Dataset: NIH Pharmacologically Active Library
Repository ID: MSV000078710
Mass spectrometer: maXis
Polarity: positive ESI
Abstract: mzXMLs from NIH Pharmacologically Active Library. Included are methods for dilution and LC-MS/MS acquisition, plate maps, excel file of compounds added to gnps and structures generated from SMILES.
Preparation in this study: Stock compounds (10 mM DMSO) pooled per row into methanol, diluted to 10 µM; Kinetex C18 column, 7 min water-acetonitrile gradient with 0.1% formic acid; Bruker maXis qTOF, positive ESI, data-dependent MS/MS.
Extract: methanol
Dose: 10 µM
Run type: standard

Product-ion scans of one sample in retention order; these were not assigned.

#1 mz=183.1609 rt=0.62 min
[61.9903,255], [82.8685,588], [97.0772,716], [110.0729,422], [113.1057,451], [116.9661,314], [116.9812,480], [120.9516,510], [124.0887,1000], [125.0972,186],
[125.1507,108], [126.9697,451], [132.9939,323], [134.9406,353], [137.0504,69], [138.0984,216], [138.9935,539], [140.1197,814], [156.9821,461], [158.9508,147],
[183.1632,598]

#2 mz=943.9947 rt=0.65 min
[210.1103,194], [245.9972,189], [290.8095,180], [324.0118,131], [414.9370,126], [464.9758,252], [468.5663,155], [495.2687,214], [498.5030,248], [538.0847,199],
[565.9719,117], [579.8059,189], [607.9406,165], [619.0424,53], [655.9799,175], [686.8909,87], [705.1848,63], [829.9789,151], [837.4729,83], [901.9925,165],
[927.5163,73], [943.9933,1000]

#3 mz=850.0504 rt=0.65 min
[236.9663,88], [248.9140,59], [299.9205,67], [319.9298,113], [329.9791,74], [337.9445,73], [339.9487,64], [358.9256,65], [383.8771,79], [411.9438,65],
[495.9555,105], [523.9586,62], [543.9575,68], [651.9996,70], [655.9657,82], [664.4744,64], [675.9826,85], [676.9828,62], [678.9589,74], [714.8530,82],
[807.9994,1000], [809.0005,180]

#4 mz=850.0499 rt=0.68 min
[113.9634,81], [177.9901,81], [198.9532,90], [235.9838,93], [236.9602,131], [252.8937,84], [291.3426,81], [295.1052,88], [319.9343,138], [324.9440,98],
[328.9639,138], [357.3060,86], [368.9925,110], [411.9583,98], [563.9733,231], [645.8393,84], [655.9715,138], [675.9681,171], [709.7004,95], [807.9952,1000],
[809.0067,312], [809.9852,157]

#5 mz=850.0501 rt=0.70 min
[129.9881,90], [146.9628,104], [185.9448,84], [236.9539,74], [238.9557,86], [299.9147,74], [341.2600,76], [394.9802,87], [432.9356,90], [446.7587,86],
[447.9374,89], [563.9575,113], [655.9853,135], [675.9785,207], [676.0425,79], [677.9669,74], [694.0188,77], [807.5659,74], [808.0018,1000], [808.9904,268],
[809.9965,112], [850.0470,102]

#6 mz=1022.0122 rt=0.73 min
[101.1186,292], [123.9445,504], [235.0124,363], [476.7789,363], [528.4966,469], [552.0241,274], [591.1856,203], [594.2141,416], [604.1821,469], [650.7648,239],
[652.8889,381], [657.2852,319], [708.1738,257], [739.8928,310], [763.9385,221], [789.9846,203], [848.9853,248], [909.4083,203], [921.9717,310], [943.9910,1000],
[945.0015,319], [947.0326,381]

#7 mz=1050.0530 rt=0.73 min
[128.0686,108], [129.0544,1000], [129.1023,131], [130.0607,95], [130.1378,103], [130.1560,131], [168.9030,65], [248.9150,63], [368.9147,70], [525.1207,113],
[549.9778,80], [568.7640,93], [595.7579,85], [606.1406,80], [614.9238,85], [667.3913,85], [831.7570,113], [911.9490,63], [977.9301,95], [1006.9663,78],
[1027.0042,93], [1046.9624,83]

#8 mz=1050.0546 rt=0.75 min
[127.0705,329], [129.0518,1000], [130.0560,699], [130.1564,301], [177.0169,217], [197.0767,217], [268.0895,252], [297.2390,287], [315.2336,231], [418.8339,203],
[442.9051,210], [445.9303,168], [547.5439,315], [551.9493,245], [557.7956,168], [760.9377,196], [795.4202,266], [830.0244,189], [943.9970,245], [946.0099,182],
[1005.9244,182], [1005.9875,217]

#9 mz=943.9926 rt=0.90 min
[123.9378,184], [293.9233,153], [302.2078,214], [330.8545,168], [400.8602,286], [401.0635,148], [401.8970,204], [441.4655,153], [483.2677,168], [483.9155,204],
[498.9918,158], [565.9528,209], [575.1568,163], [577.4311,194], [597.1191,148], [641.8495,163], [664.7205,219], [677.9478,153], [750.3731,173], [857.5143,194],
[901.9991,158], [943.9867,1000]

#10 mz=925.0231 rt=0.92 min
[247.9324,24], [321.9273,26], [453.9487,25], [565.9617,56], [677.9774,118], [678.9645,25], [789.9876,154], [790.9932,37], [922.0087,1000], [923.0130,353]

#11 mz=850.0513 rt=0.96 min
[102.9743,82], [121.9934,95], [139.0120,82], [172.0134,98], [175.9830,79], [182.1296,81], [227.9419,82], [236.9631,79], [241.9494,81], [247.0026,79],
[287.9686,81], [339.9596,82], [340.9427,165], [366.9918,86], [371.9601,79], [451.9589,114], [543.9630,191], [563.9648,133], [675.9898,237], [694.0869,96],
[807.9949,1000], [809.0035,316]

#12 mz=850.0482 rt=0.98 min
[173.9952,62], [176.9957,62], [254.9678,64], [320.9236,68], [346.9716,62], [359.9436,85], [407.3817,72], [409.9608,72], [503.9835,72], [521.9647,60],
[543.9583,97], [583.9807,108], [657.9740,85], [675.9837,121], [693.9796,70], [693.9977,62], [695.9935,94], [790.0571,71], [808.0004,1000], [808.9868,281],
[809.0079,163], [809.0181,301]

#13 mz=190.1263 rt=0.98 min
[97.0651,266], [98.9765,317], [114.0946,1000], [115.0559,338], [115.9564,166], [117.0758,317], [133.0190,353], [134.0632,273], [135.9851,345], [146.9965,223],
[166.9351,108]

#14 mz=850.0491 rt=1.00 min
[175.9856,91], [176.0041,55], [222.9691,65], [229.9234,64], [286.0197,55], [299.9456,64], [319.9283,54], [329.9716,65], [348.9690,74], [375.1413,54],
[422.8556,62], [544.9807,58], [583.9645,89], [584.9352,55], [624.7995,57], [655.9786,98], [675.9800,160], [695.9708,99], [807.9972,1000], [808.9972,348],
[809.1246,59], [809.9881,59]

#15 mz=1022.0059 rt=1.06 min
[199.0710,391], [203.0588,308], [233.1275,301], [235.1314,233], [349.1177,361], [378.9829,271], [489.9629,226], [496.0349,233], [497.7785,316], [511.9097,248],
[543.6476,414], [546.0173,323], [568.5502,233], [685.8161,331], [721.7870,301], [789.9984,256], [907.0507,248], [920.5276,263], [930.1238,271], [943.9985,1000],
[944.9999,248], [995.9499,308]

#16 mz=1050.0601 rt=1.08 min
[114.0887,191], [114.1035,218], [116.0314,286], [129.0524,1000], [226.9393,159], [321.2124,150], [386.8664,118], [538.1165,177], [553.7836,155], [674.6813,209],
[676.9734,168], [763.5696,205], [823.1402,141], [826.7817,186], [902.0403,123], [943.9905,123], [945.2812,146], [1005.9279,127], [1006.0250,168], [1020.1774,182],
[1021.3920,236], [1023.9571,182]

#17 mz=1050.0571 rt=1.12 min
[126.0450,212], [127.0828,241], [129.0519,1000], [130.1583,286], [173.0147,182], [206.0820,182], [214.0229,172], [251.1526,172], [406.9601,182], [429.9575,212],
[453.8922,197], [464.5078,197], [565.9526,222], [572.6724,202], [639.8389,202], [656.5555,212], [678.9636,182], [732.0417,182], [832.0496,182], [873.1403,187],
[922.0139,182], [1006.0253,182]

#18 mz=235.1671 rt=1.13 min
[51.9240,188], [100.0825,250], [102.0908,269], [113.0621,163], [116.9703,207], [116.9853,260], [125.0014,231], [144.9525,250], [144.9765,163], [157.0817,192],
[158.1502,1000], [160.0818,197], [172.9021,240], [189.0598,53]

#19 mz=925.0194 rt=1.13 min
[321.9294,23], [433.9417,26], [453.9464,42], [454.9354,21], [565.9618,85], [657.9697,25], [677.9766,108], [678.9714,23], [789.9851,129], [790.9877,39],
[922.0083,1000], [923.0139,312]

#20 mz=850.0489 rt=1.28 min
[107.9779,72], [175.0074,76], [221.9420,77], [222.0458,79], [228.9707,86], [252.7322,72], [319.9289,97], [339.9462,89], [443.9780,77], [454.9614,79],
[524.9376,72], [538.2782,104], [635.9720,94], [637.0226,77], [652.3651,72], [656.9710,123], [675.9790,211], [676.9581,81], [695.9890,95], [808.0034,1000],
[808.9928,189], [810.0045,87]

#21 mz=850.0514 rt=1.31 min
[138.9980,56], [170.9579,56], [254.8726,61], [320.9240,56], [329.1921,56], [337.9443,70], [339.9325,59], [359.9587,60], [389.0102,65], [472.9563,82],
[543.9788,155], [563.9586,108], [564.9850,60], [572.9821,59], [675.9713,202], [693.9942,99], [750.7765,74], [807.9998,1000], [808.0958,68], [809.0047,191],
[810.0236,95], [850.0586,60]

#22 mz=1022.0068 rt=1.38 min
[71.9684,374], [132.9868,318], [134.9981,411], [196.9592,365], [519.4802,439], [528.5056,551], [530.6721,383], [532.4709,421], [533.6978,374], [607.8419,374],
[629.7893,505], [678.0355,346], [689.1716,327], [690.0340,318], [741.5879,318], [765.8152,458], [789.9899,336], [884.9362,308], [902.0104,299], [943.9749,1000],
[944.5960,355], [946.0218,355]

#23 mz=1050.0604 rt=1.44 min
[59.9544,238], [115.0666,508], [129.0508,1000], [184.0876,230], [221.0859,333], [300.8839,310], [326.8913,357], [432.0856,238], [433.9120,341], [488.9635,262],
[512.8018,294], [540.7654,349], [565.4651,286], [587.1420,222], [600.6599,278], [714.4588,278], [770.5154,238], [772.5498,397], [943.9664,349], [945.0123,373],
[987.9577,230], [1005.6782,286]

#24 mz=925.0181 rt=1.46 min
[321.9315,29], [433.9439,22], [453.9475,27], [545.9570,23], [565.9636,48], [677.9764,74], [789.9926,107], [790.9836,21], [922.0106,1000], [923.0099,345]

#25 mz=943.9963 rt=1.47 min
[174.9310,208], [262.0752,170], [321.9334,241], [364.9990,170], [370.9857,184], [377.9066,160], [396.4886,175], [402.8030,269], [411.9863,146], [414.8029,175],
[429.9822,217], [441.9756,236], [498.5915,274], [505.2667,241], [639.3002,146], [663.3866,156], [772.8651,156], [783.8875,151], [830.3396,160], [848.6256,189],
[852.1022,184], [943.9887,1000]

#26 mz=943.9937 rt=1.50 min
[175.0259,156], [220.0641,193], [247.9613,219], [319.2430,160], [329.1948,168], [387.0264,139], [424.4780,147], [433.4934,223], [461.0056,160], [480.4801,168],
[498.5161,177], [502.7646,151], [520.1793,172], [537.4059,265], [566.9333,126], [622.9106,147], [695.4247,168], [746.7300,177], [767.9817,168], [885.3393,143],
[941.4854,134], [943.9893,1000]

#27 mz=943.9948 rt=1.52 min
[107.9717,176], [156.9483,148], [166.0260,217], [250.0813,139], [250.1726,180], [352.8241,152], [378.0072,299], [396.4886,164], [424.4779,209], [446.1698,168],
[451.5038,205], [480.0613,148], [499.5985,139], [507.4927,176], [508.1789,188], [649.6381,143], [649.8562,148], [678.0045,143], [803.7834,152], [812.4400,152],
[902.9912,156], [943.9844,1000]

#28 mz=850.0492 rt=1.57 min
[151.0149,79], [175.9889,84], [221.9628,59], [236.9539,94], [342.2277,62], [357.9494,61], [359.0272,65], [367.9443,64], [412.9444,62], [451.9412,85],
[451.9712,60], [460.9824,70], [501.0345,64], [535.0968,59], [552.0209,62], [655.9788,82], [675.9827,181], [676.9741,114], [800.9984,62], [807.7835,71],
[807.9996,1000], [809.0048,191]

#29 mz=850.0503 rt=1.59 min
[175.9935,68], [185.9529,68], [227.9196,93], [248.9213,80], [303.1703,69], [319.9419,148], [339.9266,92], [359.9435,87], [388.9845,77], [429.9534,79],
[431.9697,79], [451.9558,108], [471.9662,93], [543.9686,161], [554.0039,68], [563.9604,116], [655.9662,97], [675.9794,203], [676.9689,97], [693.4001,74],
[807.9921,1000], [809.0093,208]

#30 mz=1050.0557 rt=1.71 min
[62.9324,206], [106.9380,152], [128.9327,224], [129.0530,1000], [130.0560,166], [130.1559,247], [467.7605,188], [467.8724,179], [494.0730,242], [502.1129,139],
[522.9380,144], [574.9606,179], [592.9869,166], [625.7499,179], [647.7318,188], [675.8345,148], [771.4268,175], [896.7159,144], [922.9989,144], [944.9714,247],
[959.9320,152], [1005.9744,144]

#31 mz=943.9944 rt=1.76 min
[161.0224,163], [254.8056,140], [277.1492,183], [295.1938,144], [341.2377,140], [358.8799,144], [368.8457,183], [424.4736,198], [480.4798,218], [480.9685,136],
[489.9583,128], [500.7446,132], [508.7801,140], [587.0693,140], [627.6981,163], [641.9750,128], [677.9783,175], [841.7973,160], [856.3832,156], [869.8495,230],
[939.1777,136], [943.9926,1000]

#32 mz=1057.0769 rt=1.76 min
[60.8981,291], [112.0400,163], [130.1241,192], [132.9868,215], [133.0327,203], [136.0742,715], [137.0751,279], [167.0688,250], [210.1129,203], [329.2415,157],
[535.1010,174], [581.0567,192], [648.7300,180], [719.8470,169], [900.3552,285], [942.7615,203], [943.9935,1000], [944.1125,233], [944.9846,238], [946.0240,262],
[976.1376,186], [1037.9393,209]

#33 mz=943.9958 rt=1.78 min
[238.2907,135], [365.1017,119], [440.8674,135], [451.4953,161], [480.4712,192], [507.5150,342], [510.9105,138], [541.7562,135], [574.7413,150], [588.7200,158],
[603.9960,146], [608.7354,146], [609.7277,135], [647.3217,169], [650.8002,208], [673.6943,131], [690.0969,150], [702.0482,127], [749.7131,127], [902.0083,123],
[903.0330,123], [943.9855,1000]

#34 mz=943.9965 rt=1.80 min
[161.0098,204], [287.1350,200], [312.0577,151], [390.4719,173], [403.0947,169], [404.9871,156], [451.5039,151], [458.8158,164], [486.1332,147], [497.2503,160],
[509.9887,156], [521.0103,147], [538.4122,169], [554.7823,156], [622.3891,200], [641.1133,196], [750.8193,173], [823.6773,156], [829.9669,151], [868.9874,169],
[938.3001,156], [943.9959,1000]

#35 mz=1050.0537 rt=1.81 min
[129.0515,1000], [309.1288,73], [365.0941,143], [539.1976,188], [546.8362,143], [559.0372,151], [645.8491,65], [649.7598,171], [686.5253,106], [714.9749,131],
[751.0272,147], [781.4153,155], [789.9860,122], [870.6075,65], [872.0233,143], [874.3582,98], [922.0321,102], [961.7772,106], [1005.9117,90], [1005.9782,122],
[1006.9536,102], [1013.0259,192]

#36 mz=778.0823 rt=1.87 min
[106.8990,455], [225.9331,406], [245.9377,252], [265.0155,317], [277.9618,285], [285.1587,293], [315.9478,252], [370.8325,455], [383.3351,301], [391.3849,333],
[409.8441,301], [448.9616,301], [449.9709,358], [460.0232,317], [496.2080,276], [521.9694,366], [541.9464,252], [692.6772,406], [693.9885,1000], [694.9573,309],
[694.9876,219], [736.0107,309]

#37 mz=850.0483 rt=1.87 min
[144.0291,47], [173.0095,57], [236.9612,53], [266.9144,48], [299.9319,50], [319.9223,50], [320.9166,56], [328.9722,76], [339.9314,56], [401.1113,51],
[411.9501,78], [431.9427,67], [451.9482,62], [472.2310,55], [543.9753,93], [615.0671,53], [675.9839,162], [676.9687,77], [695.9964,53], [807.8855,48],
[808.0001,1000], [808.9991,135]

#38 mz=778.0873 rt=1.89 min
[154.1223,379], [243.9411,250], [248.8931,326], [256.9549,242], [267.9820,386], [315.0252,402], [355.0671,318], [360.9343,273], [379.9369,303], [409.0024,258],
[429.9438,326], [449.8730,250], [449.9363,326], [501.4445,303], [523.3845,311], [524.0723,242], [561.9716,242], [579.9639,326], [645.8998,280], [693.9987,1000],
[694.9815,485], [695.0392,288]

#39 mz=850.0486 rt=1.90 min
[197.8178,51], [236.9519,105], [245.9316,53], [286.2352,54], [299.9215,57], [319.9392,76], [391.9362,54], [431.9525,59], [432.0069,55], [460.9872,65],
[543.9613,95], [563.9813,95], [583.9763,79], [626.8410,49], [635.9790,53], [655.9805,114], [675.9711,148], [693.9715,58], [695.9636,60], [807.9995,1000],
[809.0009,176], [809.9990,79]

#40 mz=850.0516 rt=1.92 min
[173.9898,54], [210.9273,58], [237.9413,54], [245.9389,85], [247.0022,95], [257.9447,57], [264.0248,57], [297.9392,57], [328.9724,81], [348.9695,59],
[359.9553,85], [383.9547,54], [471.9682,93], [563.9586,72], [563.9884,99], [655.9540,66], [675.9851,168], [693.9866,65], [696.9493,63], [804.3530,57],
[807.9983,1000], [808.9973,115]

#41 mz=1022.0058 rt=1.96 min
[161.0073,234], [239.1434,181], [326.0282,202], [343.9197,207], [359.2422,266], [480.4669,165], [512.8649,186], [529.5083,239], [652.8583,122], [677.9372,192],
[756.6942,207], [828.1846,186], [831.7913,176], [848.3764,133], [921.9519,160], [943.9939,1000], [944.0505,234], [944.0681,197], [944.9450,138], [945.0057,149],
[946.9896,197], [1021.9967,192]

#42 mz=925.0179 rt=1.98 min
[247.9335,22], [250.9108,36], [319.9326,31], [321.9290,46], [341.9355,22], [453.9462,22], [454.9364,22], [565.9619,55], [566.9557,29], [657.9694,31],
[677.9783,86], [678.9722,30], [789.9839,131], [790.9957,36], [922.0081,1000], [923.0118,364]

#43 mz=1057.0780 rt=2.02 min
[136.0710,296], [281.1698,282], [330.9992,197], [463.7659,387], [561.5247,225], [588.7345,225], [593.3167,296], [655.7551,246], [665.1410,310], [718.4543,204],
[741.0299,225], [790.9917,275], [861.8849,211], [863.8962,190], [937.8306,282], [943.9942,1000], [945.0122,225], [945.9976,345], [946.4200,289], [946.8425,317],
[986.5755,246], [1006.9788,282]

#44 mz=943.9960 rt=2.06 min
[242.0516,123], [288.9117,127], [337.0484,123], [363.0472,172], [368.0360,162], [368.9568,144], [386.9207,141], [424.4697,123], [434.5009,137], [449.4340,148],
[451.4708,194], [461.2961,123], [498.4805,183], [499.4986,166], [517.9120,141], [540.8071,155], [610.1555,158], [646.7498,194], [783.8040,137], [902.0347,253],
[907.6685,127], [943.9932,1000]

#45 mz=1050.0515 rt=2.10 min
[102.0112,203], [107.9634,256], [129.0508,1000], [161.0225,308], [273.0231,271], [309.0833,226], [362.0695,346], [504.0060,241], [533.9969,353], [550.8229,226],
[624.9290,308], [687.9341,211], [729.6367,278], [732.1065,233], [805.7258,301], [807.9929,286], [845.9029,256], [868.1956,248], [1005.9440,301], [1006.9662,218],
[1007.9328,203], [1047.9156,233]

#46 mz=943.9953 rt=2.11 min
[94.9153,83], [156.0954,83], [205.9792,1000], [230.8842,667], [370.8900,633], [401.8012,766], [414.9084,233], [489.1045,400], [552.7680,600], [597.7418,633],
[647.1600,550], [662.7617,567], [677.9843,333], [882.0261,600], [888.7538,500], [890.8496,466], [902.7703,317]

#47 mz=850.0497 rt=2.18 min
[127.0189,71], [155.0056,71], [212.0156,80], [234.9646,94], [236.9649,126], [249.8956,101], [288.0159,76], [299.9241,83], [319.9350,104], [329.9724,106],
[355.2095,112], [391.9316,78], [440.9845,111], [452.9514,98], [564.9572,98], [675.4675,70], [675.9822,139], [693.9786,81], [794.9710,70], [807.3762,77],
[807.9980,1000], [809.0032,255]

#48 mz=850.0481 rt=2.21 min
[175.9882,61], [199.1918,67], [238.9618,59], [245.9345,51], [266.9338,62], [299.9233,72], [319.9457,76], [368.9758,59], [431.9324,57], [516.9883,56],
[543.9894,55], [563.9657,53], [583.9728,72], [599.2899,52], [675.9858,108], [676.9995,57], [695.0204,53], [696.0211,68], [698.7457,64], [807.1669,57],
[807.9981,1000], [808.9859,180]

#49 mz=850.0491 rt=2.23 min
[107.9655,91], [169.9937,106], [175.9866,134], [254.9783,102], [256.9664,94], [258.9591,122], [297.9737,94], [341.2415,102], [359.9444,89], [395.4074,98],
[486.1025,100], [505.5083,112], [543.9580,138], [563.9799,116], [635.9615,91], [675.9215,94], [675.9781,224], [694.9988,100], [695.9956,102], [807.9976,1000],
[808.1253,146], [808.9945,240]

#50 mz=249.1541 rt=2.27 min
[128.9869,344], [136.0756,1000], [145.0987,473], [147.0785,505], [155.0031,516], [164.9865,333], [178.0681,613], [184.0552,484], [189.0707,441], [198.9334,484]

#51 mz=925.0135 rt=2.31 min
[321.9278,21], [433.9431,22], [453.9535,29], [565.9639,70], [657.9620,22], [677.9751,104], [678.9720,40], [789.9871,94], [790.9980,36], [922.0101,1000],
[923.0120,317]

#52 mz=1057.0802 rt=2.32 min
[114.0930,151], [116.1023,132], [124.0553,109], [136.0726,534], [137.0758,113], [138.9088,116], [139.0027,109], [206.1363,96], [307.2665,141], [373.0319,132],
[403.4825,145], [590.8179,96], [596.5403,170], [680.6400,119], [749.6862,100], [800.6155,116], [916.2455,96], [944.0030,1000], [945.0031,222], [945.3674,132],
[945.9947,113], [949.4167,103]

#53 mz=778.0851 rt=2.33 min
[156.9470,272], [210.0871,225], [214.9791,254], [234.9667,197], [241.0926,220], [243.9411,249], [245.9252,243], [311.2531,220], [316.9534,237], [318.8875,237],
[409.9557,295], [447.9753,295], [462.8150,208], [467.9809,208], [469.9414,266], [519.0179,225], [537.4105,225], [541.9631,370], [549.8611,214], [561.9548,237],
[651.7808,220], [693.9960,1000]

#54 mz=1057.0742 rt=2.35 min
[114.1057,138], [132.9111,166], [136.0736,1000], [137.0781,182], [165.0735,138], [283.1490,166], [287.9923,162], [345.0243,138], [351.9723,142], [616.7168,215],
[694.4855,146], [723.8046,142], [761.2069,198], [770.7862,174], [922.0104,275], [943.9938,854], [944.0724,202], [944.1255,162], [944.6454,138], [944.9973,259],
[945.9794,227], [964.9712,178]

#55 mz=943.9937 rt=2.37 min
[236.9908,192], [403.8905,127], [480.5588,375], [484.2352,175], [500.4734,148], [547.4045,127], [610.9475,157], [619.1512,135], [626.9161,280], [640.2773,131],
[677.8442,157], [712.6674,188], [715.2786,144], [749.7300,153], [769.9246,144], [773.0038,127], [790.0464,140], [869.3339,153], [874.1644,131], [902.0127,148],
[903.0096,140], [943.9916,1000]

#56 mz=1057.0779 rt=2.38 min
[136.0737,1000], [137.0852,243], [221.0801,158], [258.0121,113], [401.9608,158], [417.1047,158], [440.9597,203], [475.2289,252], [481.8817,122], [579.3458,158],
[597.7564,158], [618.9283,117], [622.6823,126], [691.7243,135], [789.9960,131], [815.6887,122], [943.9910,667], [945.0002,185], [945.9774,149], [948.6812,167],
[977.9677,162], [1019.9366,140]

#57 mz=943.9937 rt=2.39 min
[158.9632,186], [360.9911,143], [394.9369,194], [432.9633,114], [456.8614,114], [507.4437,169], [527.0246,148], [565.9340,160], [567.3364,114], [568.7690,135],
[569.2817,135], [573.7258,165], [585.2148,215], [594.8210,160], [623.9098,169], [639.5020,139], [645.7938,114], [693.7307,122], [733.8474,215], [791.9385,127],
[874.4529,118], [943.9935,1000]

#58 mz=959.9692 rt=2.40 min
[310.9513,253], [321.9301,450], [385.2471,406], [386.9522,286], [452.7822,385], [454.9532,264], [467.9289,253], [480.4760,593], [509.4857,374], [516.7941,374],
[536.6820,450], [557.1004,319], [602.8964,319], [631.0592,264], [677.9584,308], [734.6024,439], [826.0072,385], [826.9650,352], [849.3105,253], [899.2397,264],
[901.9933,417], [957.9886,1000]

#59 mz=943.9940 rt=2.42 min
[281.7909,153], [326.2115,125], [332.8123,136], [408.0932,163], [414.9326,119], [424.4697,132], [434.9491,149], [442.4528,193], [451.4911,173], [475.9579,132],
[498.4938,169], [498.9694,132], [499.0005,122], [507.4983,359], [654.2169,115], [686.9322,173], [731.1105,146], [784.4436,129], [789.9835,149], [816.7631,122],
[939.0075,119], [943.9913,1000]

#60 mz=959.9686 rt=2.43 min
[404.9951,224], [414.0858,171], [475.8667,159], [516.7938,182], [527.7831,141], [549.7164,135], [552.9878,124], [567.8387,165], [628.7012,135], [655.8163,200],
[675.9177,288], [677.9632,165], [766.7191,124], [792.2966,59], [835.9755,118], [845.3993,153], [885.9374,188], [902.0526,288], [912.9469,271], [957.4429,188],
[957.9807,1000]

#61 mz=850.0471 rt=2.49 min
[175.9894,123], [227.9359,86], [236.9417,81], [287.9991,79], [319.9340,83], [341.9369,102], [359.9353,76], [370.9781,81], [412.9187,75], [451.9496,126],
[471.9740,102], [563.9561,110], [584.9706,125], [655.9808,159], [675.9809,206], [695.9687,91], [768.1638,86], [783.4141,78], [808.0018,1000], [809.0060,481],
[809.9987,84], [811.0169,84]

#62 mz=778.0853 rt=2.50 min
[155.9835,333], [219.0016,271], [238.9373,208], [246.1375,389], [347.9808,306], [409.9408,333], [429.9535,264], [454.9573,229], [495.2818,257], [551.7296,208],
[553.0207,194], [558.8350,312], [561.9919,222], [562.5582,208], [562.9737,194], [610.8982,271], [691.3892,222], [693.9865,1000], [694.0450,299], [694.9877,194],
[699.1300,201], [736.0486,340]

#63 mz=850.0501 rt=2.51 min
[93.0946,53], [164.9559,67], [254.9763,95], [255.7281,55], [260.1521,78], [266.0015,52], [319.9298,89], [340.0992,55], [359.9443,100], [367.8796,62],
[461.9977,58], [465.0186,58], [469.3420,57], [471.9630,53], [543.9564,93], [552.0196,57], [563.9680,87], [655.9817,115], [675.9776,190], [695.9727,88],
[808.0007,1000], [809.0041,216]
